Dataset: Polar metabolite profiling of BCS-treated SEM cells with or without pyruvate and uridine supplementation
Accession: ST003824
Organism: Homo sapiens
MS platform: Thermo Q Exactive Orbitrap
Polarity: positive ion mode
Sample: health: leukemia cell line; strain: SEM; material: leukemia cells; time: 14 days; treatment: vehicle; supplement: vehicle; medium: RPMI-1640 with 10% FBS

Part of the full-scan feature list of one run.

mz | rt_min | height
263.086 | 11.47 | 3.4e4
404.023 | 11.49 | 1.8e5
232.042 | 11.52 | 5.6e4
426.005 | 11.52 | 4.3e4
484.274 | 11.54 | 8.2e4
290.145 | 11.54 | 7.8e4
427.097 | 11.54 | 6.0e4
618.443 | 11.54 | 4.3e4
196.982 | 11.57 | 3.9e4
188.175 | 11.62 | 5.6e5
203.150 | 11.62 | 5.1e5
146.165 | 11.62 | 8.6e4
243.964 | 11.62 | 7.7e4
126.055 | 11.62 | 5.3e4
142.948 | 11.62 | 5.0e4
645.126 | 11.65 | 1.6e5
648.130 | 11.65 | 6.4e4
746.093 | 11.67 | 1.0e5
340.078 | 11.67 | 5.9e4
988.307 | 11.67 | 4.3e4
740.005 | 11.70 | 7.0e4
162.076 | 11.72 | 4.3e5
174.997 | 11.72 | 1.6e5
255.008 | 11.72 | 9.7e4
193.008 | 11.72 | 7.0e4
487.027 | 11.72 | 4.6e4
761.982 | 11.72 | 3.6e4
233.026 | 11.72 | 3.5e4
180.086 | 11.75 | 5.0e5
617.942 | 11.75 | 1.3e5
618.192 | 11.75 | 1.1e5
617.816 | 11.75 | 1.0e5
238.037 | 11.75 | 7.2e4
465.031 | 11.75 | 3.7e4
211.018 | 11.77 | 1.2e5
823.590 | 11.77 | 4.6e4
156.138 | 11.77 | 3.6e4
141.051 | 11.77 | 3.4e4
618.067 | 11.80 | 1.2e5
195.025 | 11.80 | 1.1e5
